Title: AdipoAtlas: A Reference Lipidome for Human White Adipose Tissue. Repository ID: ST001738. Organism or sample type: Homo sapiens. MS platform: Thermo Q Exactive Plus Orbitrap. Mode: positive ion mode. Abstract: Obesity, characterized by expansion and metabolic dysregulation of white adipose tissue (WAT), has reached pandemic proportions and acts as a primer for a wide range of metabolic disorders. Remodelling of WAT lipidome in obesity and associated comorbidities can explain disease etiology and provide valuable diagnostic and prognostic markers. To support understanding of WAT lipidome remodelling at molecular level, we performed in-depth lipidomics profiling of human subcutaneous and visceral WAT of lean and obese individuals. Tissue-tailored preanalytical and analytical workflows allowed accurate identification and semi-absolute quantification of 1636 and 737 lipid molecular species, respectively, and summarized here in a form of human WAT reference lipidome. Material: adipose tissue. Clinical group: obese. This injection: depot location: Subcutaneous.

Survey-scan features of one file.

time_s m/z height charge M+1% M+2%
184 214.084 3.6e5 - - -
184 214.085 2.5e5 - - -
185 169.109 3.0e5 - - -
185 346.707 6.7e5 - - -
185 206.140 2.5e5 - - -
185 202.109 2.4e5 - - -
186 377.735 1.9e6 - - -
186 736.433 1.1e6 1 36 -
186 692.407 1.0e6 1 36 10
186 188.092 7.9e5 - - -
186 249.031 6.5e5 - - -
186 231.021 5.6e5 - - -
186 248.994 2.2e5 - - -
186 201.002 2.2e5 - - -
186 206.992 2.0e5 - - -
186 233.054 1.9e5 - - -
187 267.042 1.9e5 - - -
187 208.005 7.2e5 - - -
188 608.386 2.7e6 1 31 6
188 550.629 2.0e6 1 37 9
189 262.238 2.3e5 - - -
190 183.102 2.0e5 - - -
190 313.210 2.0e5 - - -
190 153.114 1.0e6 - - -
190 192.125 5.2e5 - - -
190 167.129 4.7e5 - - -
190 177.114 3.0e5 - - -
190 179.129 2.9e5 - - -
190 180.125 2.8e5 - - -
190 155.129 2.7e5 - - -
190 214.095 2.6e5 - - -
190 206.140 2.4e5 - - -
190 181.145 2.1e5 - - -
191 522.598 9.8e5 1 46 9
191 158.027 2.7e6 - - -
191 214.084 3.7e5 - - -
192 441.333 4.3e5 1 25 -
192 214.085 2.9e5 - - -
193 383.214 1.1e6 1 16 -
193 369.222 4.3e5 2 30 -
193 163.969 3.0e5 - - -
193 280.176 2.3e5 - - -
193 205.086 2.1e5 - - -
193 323.181 1.1e6 - - -
193 264.196 1.1e6 1 20 -
193 494.566 5.1e5 1 44 -
193 244.264 4.3e5 1 20 -
193 201.976 2.2e5 - - -
194 399.246 2.0e5 - - -
194 153.114 9.9e5 - - -
194 400.358 7.4e5 1 36 -
194 178.109 5.8e5 - - -
194 204.125 3.2e5 - - -
194 228.232 3.0e5 - - -
194 177.114 2.7e5 - - -
194 206.140 2.2e5 - - -
195 379.711 3.8e5 - - -
195 244.227 3.2e5 - - -
195 270.316 2.1e5 - - -
195 343.332 2.6e5 - - -
196 177.055 7.9e5 - - -
196 203.139 4.2e5 - - -
198 405.196 5.6e5 1 19 -
198 480.353 2.6e5 - - -
198 368.425 5.5e5 1 29 -
199 214.085 3.6e5 - - -
199 256.191 1.9e5 - - -
199 163.098 9.7e5 - - -
199 178.109 6.1e5 - - -
199 201.002 2.6e5 - - -
200 161.082 3.1e5 - - -
200 188.093 2.2e5 - - -
200 214.095 3.2e5 - - -
201 251.176 3.3e5 - - -
202 172.097 2.5e5 - - -
203 174.957 2.5e5 - - -
203 198.997 2.2e5 - - -
203 206.175 1.9e6 1 12 -
203 202.994 1.9e6 - - -
203 242.284 1.2e6 1 16 -
203 204.125 2.4e5 - - -
204 184.170 4.6e5 - - -
204 222.055 2.5e5 - - -
204 614.423 2.0e5 3 97 -
205 421.260 2.5e5 - - -
206 234.207 3.8e5 - - -
206 199.006 1.9e5 - - -
207 203.070 2.5e5 - - -
208 268.191 1.1e6 1 18 -
208 214.084 3.8e5 - - -
208 452.322 7.7e5 1 24 -
208 284.295 5.8e5 1 19 -
209 183.062 2.7e6 - - -
209 457.277 4.1e5 - - -
209 341.255 2.4e5 - - -
209 214.253 1.4e6 1 15 -
210 214.095 2.9e5 - - -
211 371.316 2.1e5 - - -
211 184.003 3.0e5 - - -
211 637.469 2.4e5 2 81 -
211 605.414 2.3e5 - - -
211 256.965 2.2e5 - - -
211 199.006 2.0e5 - - -
212 185.022 2.5e5 - - -
212 205.086 2.4e5 - - -
212 659.445 2.0e5 - - -
213 214.085 3.8e5 - - -
213 378.236 4.3e5 2 24 -
213 202.014 2.4e5 - - -
214 652.412 1.9e6 1 26 7
214 368.720 1.1e6 - - -
214 320.958 5.9e5 - - -
214 201.997 5.7e5 - - -
214 315.964 3.6e5 - - -
214 318.196 2.7e5 - - -
214 282.014 2.0e5 - - -
214 326.710 1.7e6 2 26 -
214 631.414 1.4e6 1 26 -
214 667.443 5.7e5 - - -
214 283.149 2.3e5 - - -
214 648.381 2.3e5 - - -
215 176.023 1.9e6 - - -
215 337.700 2.4e5 2 45 -
215 681.960 1.9e5 - - -
215 165.966 2.2e5 - - -
216 297.991 3.7e5 - - -
216 200.023 2.8e5 - - -
217 228.232 1.2e6 1 20 -
217 645.430 5.8e5 2 61 -
217 475.326 3.1e5 1 34 -
217 605.080 2.5e5 - - -
217 631.916 8.8e5 - - -
217 153.114 5.8e5 - - -
217 165.114 4.3e5 - - -
217 282.207 3.7e5 - - -
217 167.129 2.8e5 - - -
217 668.446 2.2e5 - - -
217 180.125 2.1e5 - - -
218 388.394 4.8e5 1 35 -
219 214.095 3.1e5 - - -
219 299.350 2.7e5 - - -
219 219.175 2.0e6 1 18 -
219 328.321 2.7e5 - - -
220 151.098 5.7e5 - - -
220 214.084 3.6e5 - - -
220 308.222 2.2e5 - - -
220 356.389 7.6e5 1 27 -
221 710.417 2.4e5 - - -
222 478.322 1.2e6 1 38 -
223 395.757 5.3e5 2 52 -
223 360.363 2.2e6 1 24 4
223 762.544 4.9e5 1 41 -
223 449.222 4.1e5 1 18 -
223 782.596 2.6e5 - - -
224 774.543 2.6e6 1 48 -
224 790.505 6.7e5 1 43 -
224 394.749 3.7e5 - - -
224 769.517 2.2e5 2 129 -
224 368.211 2.1e5 - - -
224 183.062 1.8e6 - - -
224 788.489 3.6e5 1 51 -
225 780.591 1.7e6 1 55 -
225 453.344 1.7e6 1 27 -
225 772.525 9.0e5 1 58 -
225 667.945 4.3e5 - - -
225 770.525 4.3e5 2 69 -
225 681.458 2.9e5 1 28 -
225 484.283 2.8e5 - - -
225 427.240 1.3e6 - - -
225 270.316 6.7e5 1 19 -
225 395.251 2.5e5 - - -
225 620.090 2.2e5 3 74 -
225 198.997 1.9e5 - - -
226 163.098 3.6e5 - - -
226 502.293 2.1e5 - - -
226 221.170 1.5e6 2 34 -
226 756.508 3.7e5 2 104 -
226 242.284 2.5e5 - - -
227 153.114 8.1e5 - - -
227 165.114 5.9e5 - - -
227 190.109 3.4e5 - - -
227 441.333 2.6e5 - - -
227 165.051 2.3e6 - - -
227 300.290 1.7e6 1 20 -
227 367.208 1.3e6 - - -
227 764.559 5.0e5 1 49 -
227 766.575 5.0e5 1 47 -
227 226.253 2.9e5 - - -
227 428.243 2.6e5 - - -
227 394.270 2.5e5 1 30 -
227 402.226 2.1e5 - - -
228 762.473 7.7e5 1 51 17
228 381.741 6.2e5 - - -
228 736.528 3.9e5 1 53 -
228 284.306 2.2e5 - - -
228 746.510 1.9e6 1 57 -
228 744.003 4.5e5 - - -
229 230.248 1.7e6 1 15 -
229 214.095 3.4e5 - - -
229 324.207 2.9e5 - - -
229 190.144 2.8e5 - - -
229 256.264 2.6e5 - - -
229 530.288 3.3e5 - - -
230 524.380 3.6e5 - - -
230 710.512 3.2e5 1 47 -
230 198.997 2.0e5 - - -
231 723.516 2.4e6 - - -
231 792.554 1.1e6 - - -
231 743.501 4.1e5 - - -
231 659.482 2.6e5 2 91 -
231 790.537 7.2e5 1 45 -
232 340.358 2.0e5 - - -
232 767.542 1.9e6 - - -
232 653.929 1.1e6 - - -
232 793.557 5.9e5 - - -
232 766.016 2.5e5 - - -
232 771.562 2.3e5 - - -
233 153.114 1.2e6 - - -
233 151.098 1.1e6 - - -
233 178.109 4.3e5 - - -
233 180.125 2.5e5 - - -
233 724.562 1.9e5 - - -
233 382.243 3.6e5 - - -
233 403.754 3.1e5 2 56 -
234 764.523 1.3e6 1 48 -
234 794.570 1.1e6 1 58 -
234 755.579 1.0e6 - - -
234 796.586 5.4e5 1 76 -
234 256.275 4.7e5 1 20 -
234 756.592 4.4e5 - - -
234 754.539 2.5e5 - - -
234 806.501 2.3e5 - - -
234 754.443 1.9e5 - - -
235 742.529 3.5e5 - - -
235 629.433 1.9e5 - - -
235 780.459 9.9e5 1 46 -
235 390.733 7.7e5 2 44 -
235 757.594 2.3e5 - - -
235 619.755 2.1e5 - - -
236 754.575 1.5e6 - - -
236 214.095 3.5e5 - - -
236 272.259 1.8e6 1 22 -
236 714.543 8.6e5 - - -
237 696.438 1.3e6 1 35 -
237 401.724 4.4e5 - - -
237 348.723 1.2e6 2 43 -
237 359.714 2.6e5 2 40 -
237 501.304 2.4e5 - - -
237 205.086 2.1e5 - - -
237 759.609 2.0e5 - - -
238 496.348 1.1e6 1 26 -
238 716.559 9.0e5 1 39 -
238 228.244 5.2e5 - - -
238 738.507 4.3e5 1 44 -
238 202.217 4.3e5 - - -
238 715.547 4.0e5 - - -
238 705.552 2.8e5 - - -
238 692.407 2.3e5 - - -
238 738.474 2.3e5 1 49 -
238 296.306 2.2e5 - - -
238 400.249 5.4e5 - - -
238 321.290 3.8e5 1 27 -
238 358.239 3.7e5 - - -
238 186.222 2.5e5 - - -
238 340.209 2.0e5 - - -
239 183.062 2.1e6 - - -
239 698.512 8.3e5 1 41 -
239 770.570 1.1e6 - - -
239 236.097 8.6e5 1 13 -
239 326.378 5.5e5 - - -
240 177.981 1.8e6 - - -
240 214.084 4.1e5 - - -
240 214.085 3.1e5 - - -
240 369.741 2.3e5 - - -
240 740.490 1.9e5 - - -
241 151.098 3.9e5 - - -
241 153.114 3.6e5 - - -
241 200.005 2.3e6 - - -
241 674.512 1.7e6 1 33 -
241 653.427 1.4e6 - - -
241 239.212 1.2e6 1 17 -
241 704.549 1.2e6 - - -
241 340.394 7.4e5 1 25 -
241 771.574 6.9e5 - - -
241 772.587 3.5e5 1 54 -
241 688.528 2.2e5 1 53 -
241 782.500 1.9e5 1 46 -
242 316.212 7.7e5 1 17 -
242 268.275 5.6e5 1 24 -
242 758.607 3.5e5 - - -
242 774.601 2.0e5 - - -
242 306.279 1.1e6 1 22 -
242 676.529 5.7e5 1 51 -
242 219.018 5.1e5 - - -
242 355.220 4.3e5 - - -
242 215.053 2.7e5 - - -
243 176.023 1.8e6 - - -
243 298.338 7.1e5 1 27 -
243 391.754 4.4e5 2 51 -
243 654.430 4.3e5 - - -
243 193.071 3.5e5 - - -
243 198.996 2.2e5 - - -
244 210.097 4.7e5 - - -
244 730.540 2.2e5 - - -
245 299.344 3.8e5 1 27 -
246 312.363 1.5e6 1 22 -
246 377.739 1.9e5 2 64 -
246 689.958 5.0e5 - - -
246 732.555 3.7e5 - - -
247 711.567 2.0e6 1 39 -
247 369.384 7.6e5 1 30 -
247 714.507 4.8e5 1 35 -
247 754.564 3.2e5 - - -
247 370.749 2.2e5 - - -
247 452.208 5.0e5 1 39 -
247 159.976 1.9e5 - - -
248 691.511 3.9e5 - - -
248 200.237 2.7e5 - - -
248 214.095 4.0e5 - - -
248 199.006 2.3e5 - - -
248 443.273 1.9e5 - - -
249 176.023 2.2e6 - - -
249 214.085 3.9e5 - - -
249 214.085 4.2e5 - - -
249 215.087 2.9e5 - - -
250 270.316 7.5e5 1 20 -
250 690.507 9.8e5 - - -
250 174.185 3.7e5 - - -
250 704.560 3.2e5 - - -
250 378.746 2.4e5 - - -
250 198.996 2.2e5 - - -
251 282.155 1.2e6 - - -
251 287.110 5.9e5 1 12 -
251 151.098 5.4e5 - - -
251 153.114 3.8e5 - - -
251 265.128 2.6e5 - - -
251 190.109 2.5e5 - - -
251 634.765 2.3e5 - - -
252 690.459 2.8e5 - - -
252 681.495 2.6e5 2 76 -
252 392.762 2.3e5 - - -
252 596.437 2.0e5 - - -
253 692.524 2.8e5 1 49 -
253 198.997 2.8e5 - - -
253 216.196 2.0e5 - - -
254 365.244 4.2e5 1 31 -
254 341.353 4.2e5 - - -
255 311.156 2.2e5 - - -
256 342.373 1.6e6 1 27 -
256 256.300 4.6e5 1 18 -
256 242.284 3.1e5 - - -
256 677.918 2.3e5 - - -
256 199.006 2.6e5 - - -
257 411.234 9.7e5 - - -
257 167.049 7.6e5 - - -
257 676.945 2.4e5 - - -
257 667.479 2.1e5 - - -
257 703.973 2.1e5 - - -
258 302.196 9.5e5 1 18 -
258 493.248 4.4e5 1 21 -
258 253.264 2.0e5 - - -
258 183.102 1.9e5 - - -
259 471.266 6.5e5 - - -
259 214.095 3.0e5 - - -
259 229.191 9.1e5 1 13 -
260 219.175 1.8e6 1 21 -
260 689.456 6.8e5 - - -
260 568.406 4.9e5 1 32 -
260 703.472 2.6e5 - - -
260 412.237 2.0e5 - - -
260 201.006 1.9e5 - - -
260 325.228 2.3e6 1 24 -
261 158.978 8.7e5 - - -
261 380.252 4.6e5 - - -
261 205.039 3.5e5 - - -
261 191.980 2.8e5 - - -
261 649.440 1.9e5 - - -
261 423.737 4.0e5 - - -
262 422.263 7.4e5 - - -
262 824.485 4.2e5 1 41 -
262 741.467 2.4e5 - - -
262 330.207 2.1e5 - - -
262 634.430 2.1e5 - - -
262 228.269 3.9e5 - - -
262 406.217 3.4e5 - - -
263 740.464 6.0e5 - - -
263 163.098 5.3e5 - - -
263 153.114 5.3e5 - - -
263 412.746 4.4e5 - - -
263 381.727 3.4e5 - - -
263 192.125 2.6e5 - - -
263 353.353 2.6e5 - - -
263 190.109 2.5e5 - - -
263 178.109 2.2e5 - - -
263 167.129 2.0e5 - - -
264 675.440 1.7e6 2 77 -
264 405.214 1.4e6 - - -
264 370.736 7.7e5 2 48 -
264 725.485 3.0e5 - - -
264 712.472 2.8e5 - - -
